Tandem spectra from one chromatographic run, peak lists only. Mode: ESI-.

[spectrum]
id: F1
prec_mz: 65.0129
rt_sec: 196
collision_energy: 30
idx          MZ           Rel. Int.
======================================
1            64.005       1
2            65.013       100

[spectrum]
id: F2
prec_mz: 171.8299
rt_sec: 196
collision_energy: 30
idx          MZ           Rel. Int.
======================================
1            57.992       3
2            134.864      96
3            136.861      100
4            171.830      35

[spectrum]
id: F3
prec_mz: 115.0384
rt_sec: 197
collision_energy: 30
idx          MZ           Rel. Int.
======================================
1            70.600       100
2            72.597       93

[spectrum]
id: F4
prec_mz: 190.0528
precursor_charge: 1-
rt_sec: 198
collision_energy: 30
idx          MZ           Rel. Int.
======================================
1            61.987       8
2            83.107       5
3            84.044       9
4            126.899      6
5            142.049      76
6            148.042      100
7            183.919      6
8            190.053      54

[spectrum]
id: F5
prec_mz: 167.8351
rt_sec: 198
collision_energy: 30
idx          MZ           Rel. Int.
======================================
1            99.643       1
2            132.866      100
3            167.835      19

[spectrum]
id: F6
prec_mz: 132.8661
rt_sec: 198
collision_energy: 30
idx          MZ           Rel. Int.
======================================
1            55.075       2
2            88.073       2
3            132.866      100

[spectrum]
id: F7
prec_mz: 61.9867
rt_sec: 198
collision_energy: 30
idx          MZ           Rel. Int.
======================================
1            61.987       100

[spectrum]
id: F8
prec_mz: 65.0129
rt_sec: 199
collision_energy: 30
idx          MZ           Rel. Int.
======================================
1            64.005       2
2            65.013       100

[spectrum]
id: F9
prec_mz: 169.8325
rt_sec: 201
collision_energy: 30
idx          MZ           Rel. Int.
======================================
1            130.870      1
2            132.866      29
3            134.864      100
4            169.833      28

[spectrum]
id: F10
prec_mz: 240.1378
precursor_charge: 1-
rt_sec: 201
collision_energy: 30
idx          MZ           Rel. Int.
======================================
1            74.139       21
2            85.404       22
3            160.039      100
4            202.678      27
5            203.565      23
6            220.137      23

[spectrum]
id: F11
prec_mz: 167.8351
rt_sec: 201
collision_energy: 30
idx          MZ           Rel. Int.
======================================
1            132.866      100
2            167.835      17

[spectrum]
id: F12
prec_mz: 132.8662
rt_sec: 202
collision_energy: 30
idx          MZ           Rel. Int.
======================================
1            58.868       2
2            117.669      2
3            132.866      100

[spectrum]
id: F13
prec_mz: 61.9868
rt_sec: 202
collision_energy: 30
idx          MZ           Rel. Int.
======================================
1            61.987       100

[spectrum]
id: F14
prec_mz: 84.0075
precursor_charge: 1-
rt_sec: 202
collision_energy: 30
idx          MZ           Rel. Int.
======================================
1            52.325       81
2            55.369       92
3            57.429       93
4            57.479       82
5            57.783       81
6            60.421       81
7            65.813       81
8            65.861       88
9            67.883       73
10           68.962       87
11           70.171       80
12           72.250       97
13           72.735       97
14           73.714       91
15           76.412       100
16           77.561       94
17           77.651       90
18           79.880       70
19           82.385       86

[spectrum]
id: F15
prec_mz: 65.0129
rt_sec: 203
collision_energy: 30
idx          MZ           Rel. Int.
======================================
1            64.005       2
2            65.013       100

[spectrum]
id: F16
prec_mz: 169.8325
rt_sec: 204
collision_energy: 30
idx          MZ           Rel. Int.
======================================
1            132.866      33
2            134.864      100
3            169.832      28

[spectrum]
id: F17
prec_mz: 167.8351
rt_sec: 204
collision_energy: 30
idx          MZ           Rel. Int.
======================================
1            79.629       1
2            91.613       1
3            132.866      100
4            138.348      1
5            167.835      21

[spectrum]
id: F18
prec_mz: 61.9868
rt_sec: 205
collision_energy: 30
idx          MZ           Rel. Int.
======================================
1            61.987       100

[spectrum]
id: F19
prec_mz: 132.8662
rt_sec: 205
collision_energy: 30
idx          MZ           Rel. Int.
======================================
1            61.071       2
2            93.616       2
3            110.293      1
4            116.173      2
5            132.866      100

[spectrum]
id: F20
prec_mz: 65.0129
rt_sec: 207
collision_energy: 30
idx          MZ           Rel. Int.
======================================
1            64.005       1
2            65.013       100

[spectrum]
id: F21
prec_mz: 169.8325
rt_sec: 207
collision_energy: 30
idx          MZ           Rel. Int.
======================================
1            132.866      33
2            134.864      100
3            169.833      24

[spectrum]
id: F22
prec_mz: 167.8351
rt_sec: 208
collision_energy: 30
idx          MZ           Rel. Int.
======================================
1            132.866      100
2            167.835      21

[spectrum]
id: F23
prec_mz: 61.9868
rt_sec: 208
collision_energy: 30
idx          MZ           Rel. Int.
======================================
1            61.987       100

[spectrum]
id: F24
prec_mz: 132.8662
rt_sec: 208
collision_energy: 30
idx          MZ           Rel. Int.
======================================
1            65.454       2
2            65.535       2
3            86.682       2
4            88.396       2
5            99.955       2
6            109.739      2
7            131.090      2
8            132.866      100

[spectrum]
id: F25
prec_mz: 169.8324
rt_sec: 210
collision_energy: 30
idx          MZ           Rel. Int.
======================================
1            132.866      32
2            134.864      100
3            169.833      26

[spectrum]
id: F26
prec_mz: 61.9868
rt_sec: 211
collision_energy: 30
idx          MZ           Rel. Int.
======================================
1            61.987       100

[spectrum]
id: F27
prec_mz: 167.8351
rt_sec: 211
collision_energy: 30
idx          MZ           Rel. Int.
======================================
1            59.013       1
2            132.866      100
3            167.835      19

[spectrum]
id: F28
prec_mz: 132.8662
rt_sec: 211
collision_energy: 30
idx          MZ           Rel. Int.
======================================
1            65.857       2
2            120.517      2
3            132.866      100

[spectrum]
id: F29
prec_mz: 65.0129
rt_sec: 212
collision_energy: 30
idx          MZ           Rel. Int.
======================================
1            55.524       1
2            65.013       100

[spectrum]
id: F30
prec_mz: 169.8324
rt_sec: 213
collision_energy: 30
idx          MZ           Rel. Int.
======================================
1            132.866      34
2            134.864      100
3            169.832      29

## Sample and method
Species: Homo sapiens
MS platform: Thermo Q Exactive Plus Orbitrap
Study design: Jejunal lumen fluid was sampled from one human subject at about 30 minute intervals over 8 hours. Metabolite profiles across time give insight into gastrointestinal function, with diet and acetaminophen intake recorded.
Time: time point 17
Method: HILIC, negative mode
Material: jejunum lumen supernatant
Run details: factor: Time point 17
Study: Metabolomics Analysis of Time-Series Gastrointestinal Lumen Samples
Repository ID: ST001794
